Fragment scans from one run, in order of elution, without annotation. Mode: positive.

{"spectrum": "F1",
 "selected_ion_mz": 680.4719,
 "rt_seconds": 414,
 "peak_mz": [117.088, 137.104, 175.132, 233.175, 283.264, 337.110, 365.135, 677.998, 678.497, 680.478],
 "ab": [3306, 1776, 1571, 1643, 1694, 2300, 5635, 1909, 1735, 10000]}

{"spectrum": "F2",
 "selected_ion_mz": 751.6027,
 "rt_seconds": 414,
 "peak_mz": [108.083, 115.069, 117.088, 166.130, 175.133, 227.200, 233.173, 269.248, 283.262, 751.605],
 "ab": [241, 297, 297, 239, 330, 336, 323, 1014, 405, 10000]}

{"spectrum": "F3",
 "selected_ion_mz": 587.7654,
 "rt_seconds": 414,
 "peak_mz": [87.039, 99.077, 108.083, 115.072, 117.088, 137.103, 175.132, 233.176, 425.316, 586.049],
 "ab": [1783, 3875, 6289, 3027, 10000, 2108, 3586, 2612, 1532, 2396]}

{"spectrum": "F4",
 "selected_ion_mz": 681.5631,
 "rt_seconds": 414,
 "peak_mz": [87.039, 108.082, 115.071, 117.088, 157.120, 175.132, 233.173, 337.102, 365.137, 681.563],
 "ab": [612, 942, 710, 2202, 648, 1970, 1210, 1290, 2822, 10000]}

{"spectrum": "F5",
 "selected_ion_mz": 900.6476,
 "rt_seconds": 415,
 "peak_mz": [175.132, 447.294, 505.336, 563.371, 621.419, 679.458, 795.544, 898.673, 899.140, 900.645],
 "ab": [1840, 2269, 2162, 2361, 1609, 2545, 1626, 1840, 2086, 10000]}

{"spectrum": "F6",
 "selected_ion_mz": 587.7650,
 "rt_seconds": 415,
 "peak_mz": [99.076, 108.083, 115.072, 117.087, 137.105, 166.128, 175.131, 233.174, 291.216, 586.048],
 "ab": [2031, 7720, 3450, 10000, 6108, 2344, 9546, 3789, 2188, 3333]}

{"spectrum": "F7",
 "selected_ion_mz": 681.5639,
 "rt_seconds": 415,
 "peak_mz": [108.083, 115.073, 117.087, 157.120, 175.130, 233.175, 337.108, 365.136, 679.534, 681.564],
 "ab": [1024, 649, 2666, 547, 1284, 1315, 895, 1519, 517, 10000]}

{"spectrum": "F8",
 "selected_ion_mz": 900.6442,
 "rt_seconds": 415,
 "peak_mz": [115.069, 117.088, 157.121, 447.293, 505.335, 737.501, 795.540, 796.547, 897.702, 900.648],
 "ab": [2553, 3497, 3476, 3196, 3840, 4443, 3476, 3005, 3861, 10000]}

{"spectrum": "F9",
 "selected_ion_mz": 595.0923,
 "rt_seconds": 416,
 "peak_mz": [108.082, 117.088, 137.104, 157.120, 166.127, 195.145, 204.154, 215.149, 447.293, 563.381],
 "ab": [10000, 6763, 4014, 2417, 2395, 3879, 2217, 4568, 3704, 2417]}

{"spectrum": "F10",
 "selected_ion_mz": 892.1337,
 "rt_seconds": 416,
 "peak_mz": [117.087, 175.131, 186.123, 215.145, 233.175, 244.166, 273.187, 302.208, 331.230, 563.381],
 "ab": [7344, 7944, 7217, 8271, 4832, 9712, 10000, 8140, 5400, 5098]}

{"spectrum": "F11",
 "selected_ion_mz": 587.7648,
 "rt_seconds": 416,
 "peak_mz": [99.077, 108.082, 115.073, 117.088, 137.104, 166.126, 175.131, 233.175, 291.218, 586.046],
 "ab": [1860, 3992, 2457, 10000, 3403, 1543, 4783, 1721, 1403, 2170]}

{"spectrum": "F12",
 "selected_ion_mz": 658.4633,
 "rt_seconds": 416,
 "peak_mz": [253.217, 254.221, 281.251, 283.263, 284.268, 655.511, 655.562, 655.984, 656.497, 658.463],
 "ab": [474, 364, 1549, 10000, 1577, 343, 400, 1300, 1283, 9189]}

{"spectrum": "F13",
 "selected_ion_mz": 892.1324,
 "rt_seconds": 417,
 "peak_mz": [101.092, 117.088, 175.131, 186.123, 215.143, 244.166, 273.187, 302.209, 331.227, 679.460],
 "ab": [5801, 6675, 8584, 9009, 8745, 10000, 8599, 8818, 5708, 6685]}

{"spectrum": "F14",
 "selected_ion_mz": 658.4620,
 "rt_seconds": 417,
 "peak_mz": [253.213, 281.250, 283.263, 284.267, 655.981, 656.495, 658.461],
 "ab": [501, 1075, 10000, 1367, 662, 684, 6084]}

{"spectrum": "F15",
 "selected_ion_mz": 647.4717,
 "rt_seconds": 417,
 "peak_mz": [89.054, 108.085, 117.085, 133.082, 219.215, 227.198, 255.239, 281.248, 282.253, 337.104],
 "ab": [1382, 717, 601, 791, 622, 4282, 865, 10000, 2205, 3250]}

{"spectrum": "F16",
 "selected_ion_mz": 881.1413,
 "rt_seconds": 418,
 "peak_mz": [108.082, 115.072, 117.087, 137.104, 166.127, 175.131, 204.154, 233.175, 262.196, 291.217],
 "ab": [3726, 2661, 6367, 3359, 3586, 9888, 3591, 10000, 5430, 4919]}

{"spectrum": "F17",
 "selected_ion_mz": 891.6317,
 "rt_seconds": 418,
 "peak_mz": [117.088, 175.131, 186.123, 215.144, 233.174, 244.165, 273.187, 302.210, 621.420, 795.546],
 "ab": [8848, 6455, 10000, 7886, 6108, 7876, 9229, 7817, 6533, 6431]}

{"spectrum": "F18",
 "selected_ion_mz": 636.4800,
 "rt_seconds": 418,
 "peak_mz": [89.054, 117.087, 133.082, 177.111, 236.238, 253.217, 281.248, 282.249, 313.312, 634.472],
 "ab": [1952, 1018, 1375, 2340, 640, 2717, 10000, 2183, 798, 703]}

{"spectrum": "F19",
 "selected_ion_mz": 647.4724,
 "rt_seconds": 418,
 "peak_mz": [133.085, 227.200, 228.200, 253.217, 255.231, 281.248, 282.244, 337.106, 372.254, 421.239],
 "ab": [1089, 3589, 978, 3030, 1787, 10000, 1383, 1481, 894, 768]}

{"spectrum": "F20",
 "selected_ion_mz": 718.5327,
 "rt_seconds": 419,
 "peak_mz": [89.055, 133.085, 177.112, 221.138, 241.216, 269.247, 270.255, 283.264, 284.268, 715.998],
 "ab": [1674, 2175, 1119, 1066, 2164, 10000, 1556, 2378, 1013, 1343]}

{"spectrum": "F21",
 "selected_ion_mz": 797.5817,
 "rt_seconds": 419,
 "peak_mz": [117.089, 133.085, 177.113, 233.174, 267.231, 268.238, 291.212, 295.264, 296.270, 795.626],
 "ab": [4592, 3188, 2705, 2551, 10000, 2908, 3240, 5942, 3726, 2754]}

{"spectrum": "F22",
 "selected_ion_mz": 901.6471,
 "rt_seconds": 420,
 "peak_mz": [89.057, 117.087, 124.076, 133.084, 177.107, 221.136, 255.232, 283.263, 284.267, 900.140],
 "ab": [1342, 861, 898, 1646, 886, 1165, 5605, 10000, 1240, 2216]}

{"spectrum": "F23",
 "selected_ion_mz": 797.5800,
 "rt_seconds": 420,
 "peak_mz": [117.088, 133.081, 175.133, 177.108, 267.232, 268.236, 291.217, 295.263, 795.547, 795.628],
 "ab": [2201, 4038, 2734, 2607, 10000, 1666, 1581, 5322, 1410, 2158]}

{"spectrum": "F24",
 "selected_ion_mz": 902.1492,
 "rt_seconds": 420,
 "peak_mz": [89.057, 117.088, 133.083, 244.165, 255.233, 256.238, 283.263, 284.270, 900.131, 900.635],
 "ab": [1652, 1482, 2718, 1023, 10000, 1683, 7609, 1087, 1151, 1045]}

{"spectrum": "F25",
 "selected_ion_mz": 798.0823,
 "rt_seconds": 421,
 "peak_mz": [89.054, 108.084, 117.086, 133.082, 175.133, 177.109, 233.175, 267.232, 295.267, 795.621],
 "ab": [2191, 1523, 1974, 1915, 2163, 1799, 1335, 10000, 2568, 1771]}

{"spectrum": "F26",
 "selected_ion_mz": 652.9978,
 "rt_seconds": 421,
 "peak_mz": [89.056, 133.083, 177.111, 269.245, 270.256, 281.241, 337.101, 337.141, 573.440, 649.537],
 "ab": [1982, 3264, 3499, 10000, 2798, 3440, 5596, 2070, 1632, 1632]}

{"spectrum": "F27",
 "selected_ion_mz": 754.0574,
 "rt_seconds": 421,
 "peak_mz": [89.058, 133.085, 227.200, 267.235, 269.248, 295.263, 296.266, 751.527, 751.607, 752.484],
 "ab": [2279, 1234, 655, 2129, 706, 5312, 806, 983, 10000, 642]}

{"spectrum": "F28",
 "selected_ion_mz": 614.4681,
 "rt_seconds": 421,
 "peak_mz": [89.055, 108.083, 117.087, 133.084, 177.115, 255.233, 281.247, 282.254, 283.261, 284.265],
 "ab": [1370, 934, 882, 1359, 1235, 789, 10000, 789, 3972, 955]}

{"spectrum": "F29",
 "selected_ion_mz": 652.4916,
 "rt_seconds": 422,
 "peak_mz": [133.085, 177.111, 241.215, 269.249, 270.254, 281.248, 283.262, 337.104, 338.108, 649.514],
 "ab": [1990, 2094, 3286, 10000, 2335, 1973, 1436, 5640, 1592, 1539]}

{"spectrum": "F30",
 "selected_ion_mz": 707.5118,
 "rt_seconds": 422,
 "peak_mz": [108.083, 117.088, 241.217, 255.231, 269.249, 270.255, 283.266, 365.135, 705.469, 705.802],
 "ab": [1167, 2461, 1294, 1103, 10000, 1865, 2740, 2486, 1028, 1066]}

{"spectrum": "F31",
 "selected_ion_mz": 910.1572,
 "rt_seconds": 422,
 "peak_mz": [115.072, 117.088, 166.127, 175.131, 233.174, 255.234, 256.236, 283.265, 291.218, 908.589],
 "ab": [6045, 8491, 3630, 6646, 8623, 10000, 2966, 8608, 4766, 3840]}

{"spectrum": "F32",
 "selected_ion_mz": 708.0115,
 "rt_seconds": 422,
 "peak_mz": [117.088, 175.135, 241.217, 269.248, 270.250, 283.263, 365.134, 705.455, 706.145, 706.490],
 "ab": [2740, 2136, 2034, 10000, 3088, 2164, 2034, 2149, 2149, 2265]}

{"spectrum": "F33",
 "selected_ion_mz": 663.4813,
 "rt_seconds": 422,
 "peak_mz": [269.250, 270.250, 283.263, 284.267, 285.271, 495.267, 496.267, 551.324, 607.390, 608.403],
 "ab": [5859, 2251, 10000, 9707, 2183, 4331, 1787, 4260, 2664, 2612]}

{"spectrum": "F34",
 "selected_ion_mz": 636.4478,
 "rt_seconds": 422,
 "peak_mz": [253.215, 281.253, 283.259, 325.196, 337.117, 366.263, 633.445, 633.968, 634.471, 636.451],
 "ab": [324, 467, 266, 279, 292, 259, 331, 1057, 798, 10000]}

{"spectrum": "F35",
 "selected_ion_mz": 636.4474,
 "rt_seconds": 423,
 "peak_mz": [183.072, 237.141, 253.218, 281.246, 284.267, 633.459, 633.601, 633.969, 634.477, 636.447],
 "ab": [895, 627, 941, 627, 1105, 985, 1194, 1553, 1821, 10000]}

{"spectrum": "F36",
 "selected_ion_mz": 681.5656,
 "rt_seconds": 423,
 "peak_mz": [108.083, 117.087, 137.104, 166.128, 309.280, 337.110, 338.106, 365.140, 366.144, 681.563],
 "ab": [417, 629, 335, 319, 1814, 323, 331, 2162, 298, 10000]}

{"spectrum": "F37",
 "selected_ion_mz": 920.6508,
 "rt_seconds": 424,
 "peak_mz": [117.086, 175.131, 186.125, 233.176, 255.232, 302.209, 619.398, 737.494, 916.613, 917.118],
 "ab": [3303, 3835, 3591, 4014, 4434, 5654, 3303, 3481, 6807, 10000]}

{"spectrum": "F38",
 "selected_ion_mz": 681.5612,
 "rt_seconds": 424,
 "peak_mz": [117.089, 175.132, 195.146, 233.178, 309.280, 310.281, 337.103, 365.137, 366.137, 681.564],
 "ab": [522, 585, 214, 301, 2421, 361, 862, 1686, 308, 10000]}

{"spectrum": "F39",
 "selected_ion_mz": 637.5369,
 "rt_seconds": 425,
 "peak_mz": [217.044, 257.204, 269.247, 283.268, 309.278, 337.112, 563.479, 635.001, 635.520, 637.540],
 "ab": [215, 245, 383, 233, 251, 263, 221, 257, 299, 10000]}

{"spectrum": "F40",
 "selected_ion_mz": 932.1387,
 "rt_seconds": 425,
 "peak_mz": [175.132, 186.118, 447.291, 563.384, 928.650, 929.169, 929.667, 930.166, 930.638, 932.144],
 "ab": [416, 405, 421, 674, 416, 820, 1141, 775, 3639, 10000]}

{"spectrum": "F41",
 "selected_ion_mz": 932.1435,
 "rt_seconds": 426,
 "peak_mz": [309.276, 447.296, 505.337, 679.468, 927.712, 929.160, 929.667, 930.158, 930.641, 932.145],
 "ab": [274, 440, 300, 336, 285, 828, 891, 407, 2167, 10000]}

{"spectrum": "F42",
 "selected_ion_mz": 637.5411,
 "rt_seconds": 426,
 "peak_mz": [217.105, 283.260, 309.209, 309.279, 325.194, 407.310, 621.420, 634.592, 635.091, 637.538],
 "ab": [229, 279, 219, 256, 206, 206, 215, 197, 210, 10000]}

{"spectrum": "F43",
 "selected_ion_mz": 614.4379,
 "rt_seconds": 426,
 "peak_mz": [108.084, 117.087, 137.101, 166.124, 175.131, 195.803, 283.264, 284.269, 563.374, 614.433],
 "ab": [2629, 1425, 894, 1412, 1256, 816, 10000, 2487, 868, 3472]}

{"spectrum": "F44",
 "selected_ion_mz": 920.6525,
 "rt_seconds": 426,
 "peak_mz": [117.088, 157.120, 175.132, 215.145, 233.176, 244.166, 273.187, 302.208, 916.621, 917.121],
 "ab": [6953, 6201, 7080, 9844, 8359, 10000, 8477, 7754, 6279, 7236]}

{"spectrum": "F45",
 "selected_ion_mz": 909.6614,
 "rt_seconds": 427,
 "peak_mz": [99.077, 101.092, 115.072, 117.089, 137.103, 175.130, 233.174, 262.199, 291.217, 349.259],
 "ab": [3345, 2362, 4434, 6797, 2140, 10000, 8501, 3684, 4258, 2198]}

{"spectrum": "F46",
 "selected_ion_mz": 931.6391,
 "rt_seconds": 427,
 "peak_mz": [186.122, 447.295, 505.340, 679.455, 927.715, 928.159, 928.656, 929.159, 929.666, 931.643],
 "ab": [236, 347, 331, 374, 281, 276, 269, 1299, 1178, 10000]}

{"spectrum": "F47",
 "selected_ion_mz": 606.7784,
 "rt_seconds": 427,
 "peak_mz": [99.076, 108.082, 115.072, 117.087, 137.104, 157.122, 166.127, 175.132, 233.176, 291.216],
 "ab": [2446, 5654, 3777, 10000, 2852, 1592, 2827, 8076, 4014, 1710]}

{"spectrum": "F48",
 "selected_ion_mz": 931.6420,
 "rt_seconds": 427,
 "peak_mz": [175.130, 215.143, 244.164, 447.294, 679.464, 737.500, 853.583, 929.167, 929.670, 931.642],
 "ab": [271, 338, 314, 304, 383, 281, 251, 1015, 1107, 10000]}

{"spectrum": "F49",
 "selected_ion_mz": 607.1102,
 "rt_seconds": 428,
 "peak_mz": [87.041, 108.083, 117.088, 137.105, 166.126, 175.132, 233.176, 262.195, 291.217, 605.508],
 "ab": [3303, 7471, 10000, 3557, 2262, 6758, 2247, 1666, 2277, 2277]}

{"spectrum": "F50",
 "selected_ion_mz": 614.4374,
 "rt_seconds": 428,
 "peak_mz": [108.083, 117.090, 137.104, 186.124, 215.143, 233.174, 283.263, 284.268, 447.294, 614.431],
 "ab": [2261, 1367, 2360, 876, 1215, 849, 10000, 2091, 831, 2234]}

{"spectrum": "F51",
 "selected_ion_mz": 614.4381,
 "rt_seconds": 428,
 "peak_mz": [108.082, 117.089, 166.127, 175.134, 186.123, 215.149, 283.263, 284.266, 505.343, 614.440],
 "ab": [1897, 2065, 1534, 1149, 1219, 1078, 10000, 1041, 1409, 1995]}

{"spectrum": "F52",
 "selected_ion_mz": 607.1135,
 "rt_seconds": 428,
 "peak_mz": [99.077, 108.083, 115.072, 117.087, 137.105, 166.126, 175.133, 176.136, 233.178, 605.517],
 "ab": [3291, 10000, 1997, 9507, 3306, 2524, 7729, 2092, 2284, 2108]}

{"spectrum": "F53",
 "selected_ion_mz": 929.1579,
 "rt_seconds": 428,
 "peak_mz": [99.076, 117.086, 157.101, 175.133, 302.207, 621.416, 679.454, 795.547, 926.700, 929.166],
 "ab": [2466, 2964, 2489, 3010, 3145, 3076, 2827, 2852, 2330, 10000]}

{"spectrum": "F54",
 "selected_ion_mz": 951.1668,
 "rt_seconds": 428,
 "peak_mz": [101.093, 159.135, 175.133, 186.122, 233.174, 244.166, 273.189, 302.204, 331.228, 737.505],
 "ab": [7266, 5347, 9683, 7646, 7207, 8721, 10000, 5815, 8867, 7529]}

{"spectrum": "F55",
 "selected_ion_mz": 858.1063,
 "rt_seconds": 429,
 "peak_mz": [117.087, 214.157, 255.234, 256.237, 283.262, 284.267, 854.672, 855.114, 855.649, 856.106],
 "ab": [1255, 1154, 10000, 1842, 4312, 1821, 1356, 7027, 5485, 2510]}

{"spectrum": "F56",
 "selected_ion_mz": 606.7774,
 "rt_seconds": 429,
 "peak_mz": [87.040, 99.076, 108.083, 115.073, 117.088, 137.105, 166.127, 175.131, 195.147, 233.177],
 "ab": [3088, 2910, 10000, 2151, 8979, 3750, 3347, 7178, 2053, 3071]}

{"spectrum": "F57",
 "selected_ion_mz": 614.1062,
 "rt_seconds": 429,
 "peak_mz": [108.084, 115.073, 137.102, 166.127, 175.132, 195.147, 195.801, 215.146, 283.264, 284.265],
 "ab": [3933, 1577, 2380, 2529, 2800, 1764, 1471, 1577, 10000, 2981]}

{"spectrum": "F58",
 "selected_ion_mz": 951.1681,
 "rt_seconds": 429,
 "peak_mz": [157.117, 175.132, 215.145, 233.173, 244.166, 302.204, 447.296, 679.458, 795.546, 920.649],
 "ab": [5361, 6978, 9370, 5811, 7334, 10000, 6499, 5718, 5840, 6167]}

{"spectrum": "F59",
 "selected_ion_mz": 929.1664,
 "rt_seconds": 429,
 "peak_mz": [175.133, 244.168, 309.280, 389.267, 447.301, 563.381, 679.458, 737.503, 926.689, 929.162],
 "ab": [1901, 1716, 1447, 1688, 1830, 1787, 3831, 1943, 2029, 10000]}

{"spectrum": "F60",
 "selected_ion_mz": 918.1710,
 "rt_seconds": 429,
 "peak_mz": [117.088, 175.132, 186.122, 215.146, 244.167, 273.187, 302.205, 621.420, 679.457, 737.503],
 "ab": [9019, 8701, 6284, 6865, 10000, 9683, 6504, 7163, 6484, 8442]}

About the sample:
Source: Homo sapiens
Acquired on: maXis
This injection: material: skin; clinical group: healthy
Study: DrugMetabolism
Tags: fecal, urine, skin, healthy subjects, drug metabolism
